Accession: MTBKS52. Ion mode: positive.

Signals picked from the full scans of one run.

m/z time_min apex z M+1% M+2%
270.099 15.04 1.0e1 - - -
142.991 15.04 4.4e1 - - -
541.208 15.04 4.1e1 - - -
137.966 15.04 2.2e1 - - -
586.530 15.04 1.1e1 - - -
109.519 15.04 1.0e1 - - -
154.994 15.05 2.8e1 - - -
566.564 15.05 2.4e1 - - -
154.966 15.05 2.4e1 - - -
559.380 15.06 2.8e1 - - -
620.606 15.06 1.9e1 - - -
313.905 15.06 1.8e1 - - -
632.597 15.06 1.8e1 - - -
601.544 15.06 1.2e1 - - -
172.988 15.06 9.1e0 - - -
594.596 15.07 2.2e1 - - -
242.894 15.07 1.6e1 - - -
538.530 15.08 3.1e1 - - -
494.476 15.08 2.3e1 - - -
468.452 15.08 1.3e1 - - -
560.370 15.08 1.1e1 - - -
603.407 15.09 2.7e1 - - -
566.556 15.09 2.3e1 - - -
159.975 15.09 1.9e1 - - -
509.480 15.09 1.6e1 - - -
664.677 15.09 1.1e1 - - -
140.958 15.09 3.3e1 - - -
496.484 15.09 2.8e1 - - -
449.266 15.09 2.0e1 - - -
565.537 15.09 1.6e1 - - -
142.961 15.09 1.6e1 - - -
156.991 15.10 2.6e1 - - -
534.498 15.10 2.6e1 - - -
560.523 15.10 2.5e1 - - -
128.954 15.10 1.8e1 - - -
616.586 15.10 1.7e1 - - -
493.454 15.10 1.0e1 - - -
541.201 15.11 3.6e1 - - -
550.537 15.11 2.6e1 - - -
314.282 15.11 2.3e1 - - -
182.194 15.11 1.4e1 - - -
572.524 15.11 1.4e1 - - -
628.577 15.11 1.3e1 - - -
178.992 15.11 1.2e1 - - -
687.135 15.11 9.1e0 - - -
661.661 15.11 9.1e0 - - -
246.873 15.12 2.5e1 - - -
636.631 15.12 2.1e1 - - -
286.897 15.12 2.0e1 - - -
632.610 15.12 1.6e1 - - -
660.638 15.12 1.4e1 - - -
111.603 15.12 1.1e1 - - -
146.980 15.13 2.5e1 - - -
588.556 15.13 1.9e1 - - -
538.205 15.13 1.4e1 - - -
169.987 15.13 9.8e0 - - -
510.500 15.14 3.4e1 - - -
592.582 15.14 3.2e1 - - -
620.610 15.14 2.4e1 - - -
596.606 15.14 2.1e1 - - -
484.485 15.14 2.1e1 - - -
513.513 15.14 1.1e1 - - -
145.955 15.15 4.6e1 - - -
554.434 15.15 3.4e1 - - -
552.550 15.15 3.0e1 - - -
313.911 15.15 2.4e1 - - -
602.556 15.15 1.8e1 - - -
596.621 15.15 1.6e1 - - -
284.912 15.15 3.7e1 - - -
508.491 15.15 3.3e1 - - -
496.477 15.15 2.8e1 - - -
638.658 15.15 1.8e1 - - -
124.971 15.15 1.6e1 - - -
195.993 15.15 1.1e1 - - -
550.529 15.16 3.8e1 - - -
532.480 15.16 2.5e1 - - -
630.605 15.16 1.8e1 - - -
535.501 15.16 1.3e1 - - -
101.507 15.17 4.5e1 - - -
559.381 15.17 3.7e1 - - -
286.906 15.17 2.9e1 - - -
524.523 15.17 2.6e1 - - -
482.470 15.17 2.1e1 - - -
302.976 15.17 1.9e1 - - -
224.988 15.17 1.5e1 - - -
609.623 15.17 1.4e1 - - -
147.964 15.17 1.4e1 - - -
605.585 15.17 1.4e1 - - -
536.517 15.18 3.9e1 - - -
543.210 15.18 1.9e1 - - -
142.961 15.18 1.9e1 - - -
114.969 15.18 1.7e1 - - -
565.561 15.18 1.7e1 - - -
518.478 15.18 1.6e1 - - -
158.965 15.19 4.9e1 - - -
138.984 15.19 4.7e1 - - -
111.971 15.19 3.3e1 - - -
590.566 15.19 3.1e1 - - -
632.617 15.19 2.1e1 - - -
593.588 15.19 1.5e1 - - -
